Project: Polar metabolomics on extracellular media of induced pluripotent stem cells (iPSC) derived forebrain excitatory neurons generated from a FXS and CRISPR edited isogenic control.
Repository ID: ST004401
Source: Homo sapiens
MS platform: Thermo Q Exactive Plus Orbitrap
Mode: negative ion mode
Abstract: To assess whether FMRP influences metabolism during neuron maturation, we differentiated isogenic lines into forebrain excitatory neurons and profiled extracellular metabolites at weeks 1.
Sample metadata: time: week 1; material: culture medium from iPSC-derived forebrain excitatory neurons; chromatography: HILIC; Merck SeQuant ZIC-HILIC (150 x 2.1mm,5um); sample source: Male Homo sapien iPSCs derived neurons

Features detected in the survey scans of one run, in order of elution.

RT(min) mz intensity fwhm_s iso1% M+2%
14.11 160.892 3.9e4 23 - -
14.14 90.008 2.4e5 4 - -
14.14 74.992 1.8e5 45 - -
14.14 239.105 4.3e4 10 - -
14.14 176.082 3.9e4 9 - -
14.14 244.084 3.7e4 4 - -
14.14 230.068 3.2e4 5 - -
14.14 120.971 3.1e4 19 - -
14.26 162.959 1.5e5 15 - -
14.28 151.039 3.7e4 35 - -
14.28 152.001 3.3e4 26 - -
14.31 75.993 3.6e4 62 - -
14.33 199.062 8.2e4 9 - -
14.33 243.100 7.0e4 4 - -
14.33 226.073 5.7e4 4 - -
14.33 244.084 4.9e4 3 - -
14.33 229.084 4.8e4 4 - -
14.33 239.105 4.7e4 3 - -
14.33 230.105 4.2e4 4 - -
14.33 238.949 4.2e4 22 - -
14.33 240.089 4.2e4 4 - -
14.33 246.100 4.2e4 4 - -
14.33 253.084 3.8e4 4 - -
14.33 71.012 3.6e4 52 - -
14.33 72.992 3.6e4 20 - -
14.33 224.916 3.5e4 24 - -
14.33 264.101 3.3e4 4 - -
14.33 251.105 3.3e4 3 - -
14.33 257.116 3.2e4 4 - -
14.40 173.046 2.7e5 6 - -
14.40 161.046 2.6e5 6 - -
14.40 146.035 2.5e5 6 - -
14.40 133.040 2.4e5 6 - -
14.40 201.078 2.0e5 6 - -
14.40 94.003 2.0e5 6 - -
14.40 173.082 1.9e5 6 - -
14.40 216.089 1.9e5 6 - -
14.40 117.019 1.9e5 6 - -
14.40 214.073 1.9e5 6 - -
14.40 184.062 1.9e5 6 - -
14.40 190.073 1.8e5 6 - -
14.40 158.046 1.8e5 6 - -
14.40 135.055 1.8e5 6 - -
14.40 139.050 1.7e5 6 - -
14.40 123.019 1.7e5 6 - -
14.40 120.019 1.7e5 6 - -
14.40 152.046 1.7e5 6 - -
14.40 108.056 1.6e5 6 - -
14.40 228.089 1.5e5 3 - -
14.40 178.061 1.5e5 6 - -
14.40 135.030 1.5e5 6 - -
14.40 160.062 1.5e5 6 - -
14.40 210.078 1.5e5 10 - -
14.40 158.035 1.5e5 6 - -
14.40 205.073 1.5e5 6 - -
14.40 185.082 1.4e5 6 - -
14.40 174.078 1.4e5 6 - -
14.40 174.066 1.4e5 6 - -
14.40 188.057 1.4e5 10 - -
14.40 147.030 1.4e5 6 - -
14.40 191.057 1.4e5 6 - -
14.40 183.067 1.4e5 6 - -
14.40 138.030 1.4e5 6 - -
14.40 225.089 1.3e5 3 - -
14.40 213.089 1.3e5 9 - -
14.40 132.019 1.3e5 4 - -
14.40 111.055 1.3e5 7 - -
14.40 89.013 1.2e5 6 - -
14.40 134.071 1.2e5 6 - -
14.40 200.094 1.2e5 9 - -
14.40 135.019 1.2e5 6 - -
14.40 135.067 1.2e5 6 - -
14.40 176.046 1.1e5 6 - -
14.40 191.093 1.1e5 6 - -
14.40 159.030 1.0e5 9 - -
14.40 156.056 1.0e5 6 - -
14.40 148.062 1.0e5 6 - -
14.40 203.093 1.0e5 10 - -
14.40 151.062 1.0e5 6 - -
14.40 149.035 1.0e5 6 - -
14.40 162.030 9.9e4 6 - -
14.40 177.041 9.9e4 6 - -
14.40 196.062 9.8e4 9 - -
14.40 241.084 9.4e4 3 - -
14.40 169.051 9.3e4 6 - -
14.40 79.029 9.3e4 4 - -
14.40 211.073 9.2e4 6 - -
14.40 229.084 9.0e4 3 - -
14.40 142.040 8.9e4 6 - -
14.40 172.051 8.8e4 4 - -
14.40 176.082 8.6e4 4 - -
14.40 170.046 8.5e4 4 - -
14.40 230.104 8.3e4 4 - -
14.40 137.046 8.2e4 6 - -
14.40 199.073 8.2e4 9 - -
14.40 226.073 8.2e4 3 - -
14.40 243.100 8.2e4 3 - -
14.40 123.030 7.7e4 6 - -
14.40 104.024 7.6e4 4 - -
14.40 185.046 7.5e4 9 - -
14.40 143.035 7.3e4 10 - -
14.40 244.084 7.3e4 4 - -
14.40 220.084 7.3e4 3 - -
14.40 232.084 7.2e4 3 - -
14.40 153.030 7.2e4 6 - -
14.40 176.057 7.1e4 9 - -
14.40 117.045 7.0e4 6 - -
14.40 239.105 6.7e4 4 - -
14.40 165.041 6.7e4 13 - -
14.40 240.089 6.6e4 3 - -
14.40 97.003 6.6e4 6 - -
14.40 224.094 6.4e4 3 - -
14.40 94.040 6.3e4 7 - -
14.40 149.054 6.3e4 6 - -
14.40 84.019 6.2e4 10 - -
14.40 188.093 6.2e4 6 - -
14.40 190.061 6.1e4 6 - -
14.40 223.073 6.1e4 3 - -
14.40 246.100 6.0e4 4 - -
14.40 242.105 5.9e4 4 - -
14.40 219.088 5.9e4 10 - -
14.40 253.084 5.8e4 3 - -
14.40 251.105 5.8e4 4 - -
14.40 168.041 5.4e4 4 - -
14.40 267.100 5.0e4 4 - -
14.40 230.068 5.0e4 3 - -
14.40 222.078 4.8e4 4 - -
14.40 257.116 4.8e4 4 - -
14.40 252.100 4.6e4 4 - -
14.40 119.035 4.3e4 6 - -
14.40 269.116 4.3e4 4 - -
14.40 227.068 4.2e4 6 - -
14.40 271.095 4.2e4 4 - -
14.40 231.088 4.2e4 4 - -
14.40 258.100 3.8e4 3 - -
14.40 257.080 3.6e4 4 - -
14.40 282.111 3.6e4 4 - -
14.40 229.073 3.6e4 4 - -
14.40 268.095 3.5e4 4 - -
14.40 239.068 3.5e4 4 - -
14.40 259.095 3.3e4 4 - -
14.40 144.066 3.3e4 23 - -
14.40 264.101 3.3e4 4 - -
14.40 234.100 3.2e4 4 - -
14.40 233.104 3.2e4 6 - -
14.45 76.990 3.7e4 105 - -
14.45 160.892 3.6e4 9 - -
14.45 116.932 3.2e4 6 - -
14.47 121.028 2.2e5 22 9 -
14.50 188.954 6.8e4 135 - -
14.55 74.992 1.6e5 7 - -
14.57 176.941 4.0e4 86 - -
14.60 158.943 3.5e4 20 - -
14.60 112.984 3.3e4 17 - -
14.60 83.013 3.1e4 20 - -
14.69 132.983 3.9e4 73 - -
14.69 163.039 3.4e4 52 - -
14.74 206.046 3.7e4 86 - -
14.74 117.055 3.4e4 33 - -
14.77 117.020 2.0e5 4 - -
14.77 220.084 6.6e4 3 - -
14.77 182.056 6.3e4 16 - -
14.77 109.003 5.3e4 10 - -
14.77 221.068 4.0e4 10 - -
14.77 158.943 3.6e4 7 - -
14.79 259.095 6.1e4 3 - -
14.79 178.073 5.8e4 15 - -
14.79 229.073 5.4e4 4 - -
14.79 107.060 4.9e4 9 - -
14.79 222.078 4.7e4 4 - -
14.79 128.071 4.5e4 22 - -
14.79 257.079 4.5e4 4 - -
14.79 172.976 4.5e4 52 - -
14.79 231.100 4.4e4 9 - -
14.79 266.116 4.2e4 4 - -
14.79 93.044 4.2e4 15 - -
14.79 92.032 4.2e4 12 - -
14.79 296.127 3.9e4 7 - -
14.79 238.084 3.7e4 10 - -
14.79 153.066 3.6e4 12 - -
14.79 227.094 3.5e4 9 - -
14.79 260.079 3.2e4 4 - -
14.79 280.095 3.2e4 7 - -
14.79 226.084 3.1e4 4 - -
14.81 213.186 4.6e4 76 - -
14.84 217.073 1.0e5 12 - -
14.84 146.046 7.2e4 12 - -
14.84 196.903 7.1e4 71 - -
14.84 268.096 5.4e4 3 - -
14.84 131.043 5.2e4 13 - -
14.84 141.020 5.1e4 9 - -
14.84 215.068 4.8e4 16 - -
14.84 164.065 4.6e4 12 - -
14.84 171.030 4.2e4 9 - -
14.84 124.014 4.1e4 9 - -
14.84 297.111 4.0e4 6 - -
14.84 116.923 3.8e4 29 - -
14.84 106.048 3.7e4 6 - -
14.84 204.077 3.6e4 7 - -
14.84 253.121 3.3e4 4 - -
